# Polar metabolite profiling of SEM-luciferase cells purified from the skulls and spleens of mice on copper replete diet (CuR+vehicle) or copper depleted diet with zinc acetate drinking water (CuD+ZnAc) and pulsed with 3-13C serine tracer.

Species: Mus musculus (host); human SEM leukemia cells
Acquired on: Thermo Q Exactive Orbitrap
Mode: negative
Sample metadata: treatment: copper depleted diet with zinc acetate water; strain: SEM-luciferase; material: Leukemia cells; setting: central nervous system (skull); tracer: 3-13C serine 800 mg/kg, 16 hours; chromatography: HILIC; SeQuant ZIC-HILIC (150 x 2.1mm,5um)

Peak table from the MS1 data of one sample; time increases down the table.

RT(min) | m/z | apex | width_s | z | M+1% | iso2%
1.85 | 249.186 | 4.2e5 | 16 | - | - | -
1.85 | 324.092 | 3.8e5 | 21 | - | - | -
1.85 | 325.168 | 3.8e5 | 14 | - | - | -
1.85 | 312.291 | 3.7e5 | 16 | - | - | -
1.85 | 378.961 | 3.2e5 | 9 | - | - | -
1.85 | 733.179 | 3.0e5 | 6 | - | - | -
1.87 | 281.249 | 1.9e6 | 24 | - | - | -
1.87 | 420.034 | 1.8e6 | 23 | - | - | -
1.87 | 379.040 | 8.8e5 | 25 | - | - | -
1.87 | 271.228 | 8.6e5 | 24 | - | - | -
1.87 | 394.008 | 8.3e5 | 18 | - | - | -
1.87 | 279.234 | 6.3e5 | 21 | - | - | -
1.87 | 422.761 | 6.1e5 | 22 | - | - | -
1.87 | 239.060 | 5.9e5 | 20 | - | - | -
1.87 | 334.002 | 5.0e5 | 24 | - | - | -
1.87 | 378.808 | 4.9e5 | 23 | - | - | -
1.87 | 738.512 | 4.6e5 | 38 | - | - | -
1.87 | 225.011 | 4.0e5 | 9 | - | - | -
1.87 | 153.989 | 3.6e5 | 17 | - | - | -
1.87 | 422.943 | 3.4e5 | 16 | - | - | -
1.87 | 314.952 | 3.3e5 | 18 | - | - | -
1.87 | 91.716 | 3.3e5 | 24 | - | - | -
1.87 | 108.004 | 3.2e5 | 17 | - | - | -
1.87 | 323.170 | 2.9e5 | 50 | - | - | -
1.89 | 850.007 | 1.6e6 | 17 | - | - | -
1.89 | 447.135 | 1.1e6 | 20 | - | - | -
1.89 | 456.941 | 1.0e6 | 23 | - | - | -
1.89 | 226.009 | 8.6e5 | 22 | - | - | -
1.89 | 228.205 | 8.3e5 | 16 | - | - | -
1.89 | 751.554 | 7.9e5 | 34 | 1 | 53 | -
1.89 | 227.166 | 6.6e5 | 25 | - | - | -
1.89 | 277.145 | 5.3e5 | 26 | - | - | -
1.89 | 815.033 | 5.1e5 | 17 | - | - | -
1.89 | 528.274 | 4.6e5 | 16 | - | - | -
1.89 | 255.197 | 4.0e5 | 13 | - | - | -
1.89 | 281.176 | 3.9e5 | 15 | - | - | -
1.89 | 91.717 | 3.6e5 | 18 | - | - | -
1.89 | 723.521 | 3.4e5 | 15 | - | - | -
1.89 | 114.936 | 3.4e5 | 59 | - | - | -
1.89 | 255.161 | 3.4e5 | 21 | - | - | -
1.89 | 278.185 | 2.7e5 | 11 | - | - | -
1.91 | 538.155 | 2.6e6 | 22 | 1 | 40 | -
1.91 | 482.255 | 2.1e6 | 20 | - | - | -
1.91 | 763.567 | 1.3e6 | 31 | 1 | 53 | -
1.91 | 798.254 | 1.2e6 | 16 | - | - | -
1.91 | 241.181 | 7.0e5 | 14 | - | - | -
1.91 | 199.134 | 7.0e5 | 24 | - | - | -
1.91 | 363.979 | 6.8e5 | 20 | - | - | -
1.91 | 251.483 | 6.6e5 | 16 | - | - | -
1.91 | 257.990 | 6.1e5 | 18 | - | - | -
1.91 | 470.256 | 5.2e5 | 20 | - | - | -
1.91 | 215.166 | 5.1e5 | 21 | - | - | -
1.91 | 794.558 | 4.4e5 | 26 | - | - | -
1.91 | 201.150 | 4.4e5 | 21 | - | - | -
1.91 | 352.323 | 4.2e5 | 81 | - | - | -
1.91 | 277.991 | 4.1e5 | 11 | - | - | -
1.91 | 878.977 | 3.7e5 | 16 | - | - | -
1.91 | 257.213 | 3.6e5 | 8 | - | - | -
1.93 | 408.982 | 3.1e6 | 21 | 1 | 23 | 25
1.93 | 506.980 | 2.6e6 | 25 | - | - | -
1.93 | 275.980 | 2.2e6 | 23 | - | - | -
1.93 | 248.080 | 1.7e6 | 20 | 2 | 39 | -
1.93 | 259.985 | 1.7e6 | 23 | - | - | -
1.93 | 135.030 | 1.7e6 | 9 | - | - | -
1.93 | 244.009 | 1.5e6 | 22 | - | - | -
1.93 | 199.171 | 1.4e6 | 29 | - | - | -
1.93 | 269.213 | 1.3e6 | 30 | - | - | -
1.93 | 224.003 | 1.1e6 | 23 | - | - | -
1.93 | 365.990 | 9.3e5 | 18 | - | - | -
1.93 | 337.014 | 7.7e5 | 17 | - | - | -
1.93 | 105.751 | 7.2e5 | 21 | - | - | -
1.93 | 94.114 | 6.4e5 | 17 | - | - | -
1.93 | 213.187 | 6.0e5 | 23 | - | - | -
1.93 | 168.966 | 5.9e5 | 24 | - | - | -
1.93 | 94.753 | 5.6e5 | 22 | - | - | -
1.93 | 422.767 | 5.5e5 | 20 | - | - | -
1.93 | 341.197 | 5.2e5 | 41 | - | - | -
1.93 | 505.971 | 4.9e5 | 13 | - | - | -
1.93 | 229.987 | 4.6e5 | 14 | - | - | -
1.93 | 195.139 | 4.5e5 | 21 | - | - | -
1.93 | 421.038 | 4.4e5 | 13 | - | - | -
1.93 | 316.012 | 4.4e5 | 15 | - | - | -
1.93 | 94.113 | 3.9e5 | 17 | - | - | -
1.93 | 276.071 | 3.8e5 | 16 | - | - | -
1.93 | 139.938 | 3.8e5 | 15 | - | - | -
1.93 | 152.985 | 3.6e5 | 10 | - | - | -
1.93 | 410.998 | 3.4e5 | 13 | - | - | -
1.93 | 255.088 | 3.4e5 | 8 | - | - | -
1.93 | 309.154 | 3.1e5 | 11 | - | - | -
1.93 | 396.962 | 2.8e5 | 8 | - | - | -
1.93 | 199.098 | 2.5e5 | 9 | - | - | -
1.95 | 456.976 | 2.2e6 | 11 | 1 | 25 | 39
1.95 | 304.066 | 1.8e6 | 21 | - | - | -
1.95 | 260.993 | 1.6e6 | 21 | - | - | -
1.95 | 393.023 | 1.6e6 | 20 | - | - | -
1.95 | 349.978 | 1.4e6 | 14 | - | - | -
1.95 | 503.974 | 1.2e6 | 8 | - | - | -
1.95 | 350.017 | 1.1e6 | 16 | - | - | -
1.95 | 277.181 | 1.1e6 | 25 | - | - | -
1.95 | 212.003 | 1.1e6 | 24 | - | - | -
1.95 | 210.041 | 8.4e5 | 24 | - | - | -
1.95 | 179.018 | 6.2e5 | 17 | - | - | -
1.95 | 551.957 | 5.2e5 | 18 | - | - | -
1.95 | 284.260 | 4.8e5 | 29 | - | - | -
1.95 | 86.025 | 4.4e5 | 36 | - | - | -
1.95 | 480.311 | 4.3e5 | 21 | - | - | -
1.95 | 341.207 | 4.2e5 | 17 | - | - | -
1.95 | 350.308 | 4.1e5 | 16 | - | - | -
1.95 | 338.108 | 4.1e5 | 17 | - | - | -
1.95 | 94.226 | 2.7e5 | 6 | - | - | -
1.95 | 267.161 | 2.6e5 | 15 | - | - | -
1.95 | 195.070 | 2.5e5 | 14 | - | - | -
1.97 | 416.948 | 1.4e6 | 22 | - | - | -
1.97 | 249.150 | 8.0e5 | 17 | - | - | -
1.97 | 81.046 | 6.2e5 | 81 | - | - | -
1.97 | 832.989 | 5.9e5 | 13 | - | - | -
1.97 | 289.981 | 5.9e5 | 23 | - | - | -
1.97 | 244.018 | 4.9e5 | 11 | - | - | -
1.97 | 273.478 | 4.9e5 | 16 | - | - | -
1.97 | 591.945 | 4.7e5 | 10 | - | - | -
1.97 | 481.248 | 4.5e5 | 20 | - | - | -
1.97 | 768.554 | 4.2e5 | 22 | - | - | -
1.97 | 522.953 | 4.0e5 | 16 | - | - | -
1.97 | 223.029 | 3.2e5 | 15 | - | - | -
1.97 | 778.580 | 3.1e5 | 15 | - | - | -
1.99 | 274.003 | 1.9e6 | 21 | - | - | -
1.99 | 185.155 | 7.8e5 | 17 | - | - | -
1.99 | 209.155 | 6.9e5 | 22 | - | - | -
1.99 | 421.228 | 6.1e5 | 17 | - | - | -
1.99 | 639.902 | 5.8e5 | 14 | - | - | -
1.99 | 793.549 | 5.1e5 | 20 | - | - | -
1.99 | 85.030 | 4.3e5 | 13 | - | - | -
1.99 | 313.239 | 4.0e5 | 24 | - | - | -
1.99 | 315.198 | 3.6e5 | 10 | - | - | -
1.99 | 240.034 | 3.5e5 | 13 | - | - | -
1.99 | 230.995 | 3.1e5 | 13 | - | - | -
2.01 | 340.204 | 2.2e6 | 130 | - | - | -
2.01 | 209.095 | 1.3e6 | 18 | - | - | -
2.01 | 85.004 | 1.2e6 | 37 | - | - | -
2.01 | 575.997 | 1.1e6 | 9 | - | - | -
2.01 | 269.140 | 8.9e5 | 25 | - | - | -
2.01 | 448.308 | 7.7e5 | 16 | - | - | -
2.01 | 556.328 | 7.4e5 | 16 | - | - | -
2.01 | 270.208 | 6.6e5 | 20 | - | - | -
2.01 | 584.359 | 6.1e5 | 18 | - | - | -
2.01 | 233.155 | 5.6e5 | 22 | - | - | -
2.01 | 223.134 | 4.8e5 | 23 | - | - | -
2.01 | 308.991 | 4.8e5 | 21 | - | - | -
2.01 | 270.172 | 4.1e5 | 10 | - | - | -
2.01 | 394.026 | 4.1e5 | 18 | - | - | -
2.01 | 319.229 | 4.0e5 | 17 | - | - | -
2.01 | 235.122 | 4.0e5 | 35 | - | - | -
2.01 | 334.981 | 3.9e5 | 11 | - | - | -
2.01 | 335.224 | 3.7e5 | 22 | - | - | -
2.01 | 243.197 | 3.7e5 | 22 | - | - | -
2.01 | 270.215 | 2.6e5 | 9 | - | - | -
2.03 | 171.139 | 3.4e6 | 18 | 1 | 14 | -
2.03 | 498.290 | 9.1e5 | 17 | 1 | 37 | -
2.03 | 221.155 | 5.6e5 | 28 | - | - | -
2.03 | 225.150 | 5.4e5 | 17 | - | - | -
2.03 | 486.996 | 5.1e5 | 22 | - | - | -
2.03 | 112.988 | 4.2e5 | 21 | - | - | -
2.03 | 229.181 | 3.7e5 | 6 | - | - | -
2.03 | 134.895 | 3.5e5 | 32 | - | - | -
2.03 | 376.974 | 3.5e5 | 17 | - | - | -
2.03 | 257.140 | 3.2e5 | 25 | - | - | -
2.03 | 318.968 | 2.7e5 | 7 | - | - | -
2.05 | 243.034 | 8.3e5 | 11 | - | - | -
2.05 | 366.064 | 7.1e5 | 9 | - | - | -
2.05 | 214.010 | 6.5e5 | 10 | - | - | -
2.05 | 256.192 | 5.3e5 | 15 | - | - | -
2.05 | 354.963 | 5.2e5 | 13 | - | - | -
2.05 | 327.191 | 4.9e5 | 48 | - | - | -
2.05 | 322.074 | 4.8e5 | 11 | - | - | -
2.05 | 215.129 | 4.7e5 | 28 | - | - | -
2.05 | 293.140 | 4.5e5 | 86 | - | - | -
2.05 | 262.065 | 3.7e5 | 20 | - | - | -
2.05 | 313.175 | 3.7e5 | 26 | - | - | -
2.05 | 139.939 | 2.0e5 | 6 | - | - | -
2.06 | 457.055 | 2.8e6 | 11 | 1 | 23 | -
2.06 | 80.012 | 8.5e5 | 161 | - | - | -
2.06 | 253.145 | 5.9e5 | 20 | - | - | -
2.06 | 201.114 | 5.7e5 | 28 | - | - | -
2.06 | 325.168 | 4.9e5 | 25 | - | - | -
2.06 | 177.092 | 4.1e5 | 14 | - | - | -
2.06 | 333.208 | 3.9e5 | 18 | - | - | -
2.06 | 181.054 | 2.9e5 | 9 | - | - | -
2.06 | 349.203 | 2.9e5 | 10 | - | - | -
2.08 | 137.941 | 1.6e6 | 99 | - | - | -
2.08 | 258.008 | 9.2e5 | 21 | - | - | -
2.08 | 322.619 | 8.1e5 | 14 | - | - | -
2.08 | 211.134 | 5.1e5 | 21 | - | - | -
2.08 | 166.015 | 4.4e5 | 33 | - | - | -
2.08 | 130.931 | 4.1e5 | 64 | - | - | -
2.08 | 301.073 | 3.5e5 | 13 | - | - | -
2.08 | 167.108 | 3.5e5 | 7 | - | - | -
2.08 | 183.139 | 3.1e5 | 13 | - | - | -
2.08 | 169.124 | 2.8e5 | 8 | - | - | -
2.08 | 291.161 | 2.6e5 | 9 | - | - | -
2.08 | 207.140 | 2.2e5 | 9 | - | - | -
2.10 | 646.247 | 1.7e6 | 11 | 1 | 37 | -
2.10 | 313.165 | 8.3e5 | 41 | - | - | -
2.10 | 413.066 | 7.1e5 | 16 | - | - | -
2.10 | 389.129 | 6.2e5 | 15 | - | - | -
2.10 | 213.150 | 6.0e5 | 23 | - | - | -
2.10 | 211.098 | 4.9e5 | 17 | - | - | -
2.10 | 297.171 | 4.5e5 | 28 | - | - | -
2.10 | 271.192 | 4.5e5 | 8 | - | - | -
2.10 | 264.159 | 4.2e5 | 11 | - | - | -
2.10 | 257.176 | 3.9e5 | 21 | - | - | -
2.10 | 359.172 | 3.7e5 | 11 | - | - | -
2.10 | 323.170 | 3.6e5 | 8 | - | - | -
2.10 | 168.008 | 3.3e5 | 21 | - | - | -
2.10 | 299.187 | 2.6e5 | 13 | - | - | -
2.12 | 212.012 | 1.7e6 | 13 | 1 | 16 | -
2.12 | 221.082 | 1.6e6 | 26 | - | - | -
2.12 | 393.982 | 1.0e6 | 12 | - | - | -
2.12 | 254.698 | 7.7e5 | 12 | - | - | -
2.12 | 167.039 | 7.6e5 | 9 | - | - | -
2.12 | 438.992 | 7.5e5 | 32 | - | - | -
2.12 | 170.986 | 6.7e5 | 8 | - | - | -
2.12 | 187.134 | 6.0e5 | 14 | - | - | -
2.12 | 201.023 | 4.3e5 | 6 | - | - | -
2.12 | 166.041 | 4.1e5 | 8 | - | - | -
2.12 | 228.932 | 3.9e5 | 22 | - | - | -
2.12 | 229.959 | 3.7e5 | 33 | - | - | -
2.12 | 213.114 | 3.1e5 | 15 | - | - | -
2.12 | 212.166 | 2.7e5 | 18 | - | - | -
2.12 | 191.020 | 2.6e5 | 5 | - | - | -
2.14 | 165.041 | 3.1e6 | 12 | - | - | -
2.14 | 346.051 | 2.6e6 | 10 | 1 | 18 | -
2.14 | 295.899 | 1.6e6 | 8 | - | - | -
2.14 | 197.997 | 1.3e6 | 9 | - | - | -
2.14 | 269.132 | 9.6e5 | 38 | - | - | -
2.14 | 302.061 | 8.7e5 | 12 | - | - | -
2.14 | 185.119 | 7.9e5 | 18 | - | - | -
2.14 | 237.125 | 7.0e5 | 14 | - | - | -
2.14 | 438.102 | 6.5e5 | 8 | - | - | -
2.14 | 443.039 | 5.7e5 | 7 | - | - | -
2.14 | 268.073 | 5.3e5 | 8 | - | - | -
2.14 | 219.176 | 4.7e5 | 21 | - | - | -
2.14 | 297.896 | 4.6e5 | 5 | - | - | -
2.14 | 199.994 | 4.5e5 | 5 | - | - | -
2.14 | 149.010 | 3.9e5 | 6 | - | - | -
2.14 | 561.971 | 3.5e5 | 8 | - | - | -
2.14 | 378.024 | 2.5e5 | 6 | - | - | -
2.16 | 171.103 | 2.4e6 | 13 | - | - | -
2.16 | 226.182 | 1.8e6 | 25 | 1 | 18 | -
2.16 | 232.044 | 8.6e5 | 12 | - | - | -
2.16 | 241.145 | 7.2e5 | 29 | - | - | -
2.16 | 159.103 | 6.2e5 | 20 | - | - | -
2.16 | 312.055 | 4.3e5 | 6 | - | - | -
2.16 | 188.940 | 4.0e5 | 41 | - | - | -
2.16 | 318.986 | 4.0e5 | 5 | - | - | -
2.16 | 375.183 | 3.8e5 | 17 | - | - | -
2.16 | 217.043 | 3.6e5 | 9 | - | - | -
2.16 | 150.020 | 3.3e5 | 7 | - | - | -
2.16 | 214.182 | 3.2e5 | 7 | - | - | -
2.16 | 153.092 | 2.8e5 | 6 | - | - | -
2.16 | 126.905 | 2.3e5 | 7 | - | - | -
2.18 | 214.145 | 1.8e6 | 8 | - | - | -
2.18 | 163.077 | 9.7e5 | 16 | - | - | -
2.18 | 321.002 | 6.3e5 | 14 | - | - | -
2.18 | 662.224 | 6.2e5 | 6 | - | - | -
2.18 | 145.087 | 4.6e5 | 8 | - | - | -
2.18 | 166.958 | 3.8e5 | 21 | - | - | -
2.18 | 204.914 | 3.7e5 | 18 | - | - | -
2.18 | 141.092 | 3.6e5 | 23 | - | - | -
2.18 | 398.231 | 3.2e5 | 9 | - | - | -
2.20 | 173.119 | 1.1e6 | 15 | - | - | -
2.20 | 400.122 | 9.7e5 | 6 | 2 | 48 | -
2.20 | 243.161 | 9.2e5 | 7 | - | - | -
2.20 | 178.982 | 8.6e5 | 23 | - | - | -
2.20 | 183.103 | 7.0e5 | 10 | - | - | -
2.20 | 256.156 | 6.1e5 | 17 | - | - | -
2.20 | 199.098 | 5.8e5 | 9 | - | - | -
2.20 | 187.098 | 5.7e5 | 20 | - | - | -
2.20 | 258.171 | 5.3e5 | 13 | - | - | -
2.20 | 167.018 | 4.1e5 | 23 | - | - | -
2.20 | 471.993 | 3.8e5 | 8 | - | - | -
2.20 | 421.018 | 3.7e5 | 9 | - | - | -
2.20 | 169.087 | 3.3e5 | 35 | - | - | -
2.20 | 215.093 | 3.2e5 | 7 | - | - | -
2.22 | 132.057 | 3.3e6 | 5 | - | - | -
2.22 | 145.052 | 3.0e6 | 5 | - | - | -
2.22 | 163.063 | 2.8e6 | 5 | - | - | -
2.22 | 121.052 | 2.3e6 | 5 | - | - | -
2.22 | 171.068 | 2.0e6 | 5 | - | - | -
2.22 | 109.041 | 1.9e6 | 5 | - | - | -
2.22 | 157.052 | 1.8e6 | 6 | - | - | -
2.22 | 131.037 | 1.7e6 | 3 | - | - | -
2.22 | 148.052 | 1.4e6 | 8 | - | - | -
2.22 | 134.036 | 1.4e6 | 6 | - | - | -
2.22 | 159.068 | 1.3e6 | 7 | - | - | -
2.22 | 136.052 | 1.3e6 | 5 | - | - | -
2.22 | 383.058 | 1.3e6 | 3 | - | - | -
2.22 | 207.013 | 1.3e6 | 21 | - | - | -
2.22 | 175.063 | 1.2e6 | 5 | - | - | -
2.22 | 153.023 | 1.2e6 | 10 | - | - | -
2.22 | 133.052 | 1.1e6 | 6 | - | - | -
2.22 | 515.982 | 1.1e6 | 8 | - | - | -
2.22 | 130.041 | 9.9e5 | 3 | - | - | -
2.22 | 177.079 | 9.9e5 | 5 | - | - | -
2.22 | 186.079 | 9.9e5 | 8 | - | - | -
2.22 | 202.074 | 9.3e5 | 5 | - | - | -
2.22 | 120.057 | 9.2e5 | 5 | - | - | -
2.22 | 122.036 | 8.9e5 | 5 | - | - | -
2.22 | 118.041 | 8.8e5 | 6 | - | - | -
2.22 | 108.021 | 8.5e5 | 3 | - | - | -
2.22 | 399.053 | 8.0e5 | 6 | - | - | -
2.22 | 189.079 | 8.0e5 | 5 | - | - | -
2.22 | 198.079 | 7.5e5 | 12 | - | - | -
2.22 | 241.085 | 7.2e5 | 10 | - | - | -
2.22 | 214.074 | 6.7e5 | 3 | - | - | -
2.22 | 187.062 | 6.6e5 | 10 | - | - | -
2.22 | 216.089 | 6.4e5 | 6 | - | - | -
2.22 | 147.068 | 6.4e5 | 3 | - | - | -
2.22 | 173.083 | 6.3e5 | 7 | - | - | -
2.22 | 124.052 | 5.5e5 | 13 | - | - | -
2.22 | 111.020 | 5.4e5 | 7 | - | - | -
2.22 | 210.079 | 4.8e5 | 6 | - | - | -
2.22 | 236.093 | 4.7e5 | 8 | - | - | -
2.22 | 213.078 | 4.5e5 | 16 | - | - | -
2.22 | 96.960 | 3.9e5 | 17 | - | - | -
2.22 | 95.025 | 3.7e5 | 7 | - | - | -
2.22 | 440.080 | 3.5e5 | 6 | - | - | -
2.22 | 185.028 | 3.2e5 | 6 | - | - | -
2.22 | 219.024 | 2.5e5 | 9 | - | - | -
2.24 | 165.067 | 1.4e6 | 21 | - | - | -
2.24 | 129.056 | 1.2e6 | 15 | - | - | -
2.24 | 157.087 | 9.6e5 | 20 | - | - | -
2.24 | 429.023 | 5.3e5 | 10 | - | - | -
2.24 | 133.041 | 4.5e5 | 15 | - | - | -
2.24 | 165.020 | 4.5e5 | 33 | - | - | -
2.24 | 259.034 | 4.3e5 | 9 | - | - | -
2.24 | 149.994 | 3.2e5 | 6 | - | - | -
2.24 | 752.561 | 2.7e5 | 28 | - | - | -
2.26 | 197.013 | 2.6e6 | 8 | - | - | -
2.26 | 279.993 | 2.0e6 | 10 | - | - | -
2.26 | 121.041 | 1.8e6 | 17 | - | - | -
2.26 | 149.036 | 1.1e6 | 13 | - | - | -
2.26 | 704.000 | 7.0e5 | 10 | - | - | -
2.26 | 176.036 | 6.9e5 | 13 | - | - | -
2.26 | 107.062 | 6.2e5 | 15 | - | - | -
2.26 | 185.082 | 5.2e5 | 49 | - | - | -
2.26 | 182.038 | 3.8e5 | 15 | - | - | -
2.26 | 140.978 | 2.7e5 | 12 | - | - | -
2.28 | 128.993 | 1.0e6 | 10 | - | - | -
2.28 | 125.988 | 6.9e5 | 12 | - | - | -
2.28 | 312.997 | 5.2e5 | 9 | - | - | -
2.28 | 197.082 | 4.4e5 | 20 | - | - | -
2.28 | 461.042 | 3.9e5 | 9 | - | - | -
2.28 | 127.985 | 3.3e5 | 6 | - | - | -
2.28 | 94.993 | 2.4e5 | 12 | - | - | -
2.29 | 237.052 | 1.2e6 | 12 | - | - | -
2.29 | 199.010 | 8.2e5 | 9 | - | - | -
2.29 | 423.968 | 6.0e5 | 7 | - | - | -
2.29 | 623.982 | 4.5e5 | 10 | - | - | -
2.29 | 748.533 | 4.0e5 | 9 | - | - | -
2.31 | 139.976 | 2.9e5 | 21 | - | - | -
2.31 | 277.145 | 1.9e5 | 7 | - | - | -
2.33 | 135.045 | 3.6e5 | 18 | - | - | -
2.33 | 112.988 | 3.2e5 | 17 | - | - | -
2.35 | 213.964 | 2.7e6 | 9 | - | - | -
2.35 | 172.098 | 4.0e5 | 14 | - | - | -
2.35 | 185.987 | 4.0e5 | 29 | - | - | -
2.35 | 422.974 | 3.6e5 | 12 | - | - | -
2.35 | 811.536 | 3.2e5 | 10 | - | - | -
2.37 | 137.025 | 9.4e5 | 13 | - | - | -
2.37 | 165.056 | 4.7e5 | 10 | - | - | -
2.37 | 215.960 | 3.5e5 | 5 | - | - | -
2.37 | 149.000 | 3.4e5 | 12 | - | - | -
2.37 | 289.030 | 3.3e5 | 16 | - | - | -
2.37 | 668.970 | 3.3e5 | 20 | - | - | -
2.37 | 161.010 | 3.2e5 | 40 | - | - | -
2.37 | 179.005 | 2.9e5 | 12 | - | - | -
2.37 | 116.014 | 2.2e5 | 6 | - | - | -
2.39 | 112.986 | 1.1e6 | 10 | - | - | -
2.39 | 241.120 | 5.6e5 | 14 | - | - | -
2.39 | 389.987 | 3.4e5 | 9 | - | - | -
2.39 | 605.972 | 3.4e5 | 8 | - | - | -
2.41 | 182.987 | 1.5e6 | 13 | - | - | -
2.41 | 407.003 | 1.3e6 | 20 | - | - | -
2.41 | 364.062 | 8.5e5 | 16 | - | - | -
2.41 | 183.013 | 7.3e5 | 46 | - | - | -
2.41 | 96.009 | 3.4e5 | 37 | - | - | -
2.41 | 241.072 | 3.3e5 | 8 | - | - | -
2.41 | 183.995 | 3.2e5 | 7 | - | - | -
2.41 | 191.005 | 2.7e5 | 15 | - | - | -
2.41 | 350.017 | 2.6e5 | 8 | - | - | -
2.41 | 195.012 | 2.5e5 | 5 | - | - | -
2.41 | 410.979 | 2.4e5 | 10 | - | - | -
2.41 | 776.561 | 2.1e5 | 12 | - | - | -
2.41 | 221.003 | 2.1e5 | 16 | - | - | -
2.43 | 178.984 | 1.6e6 | 20 | - | - | -
2.43 | 210.023 | 6.0e5 | 14 | - | - | -
2.43 | 149.994 | 5.5e5 | 18 | - | - | -
2.43 | 143.072 | 4.9e5 | 36 | - | - | -
2.43 | 262.975 | 4.6e5 | 26 | - | - | -
2.43 | 213.150 | 3.6e5 | 14 | - | - | -
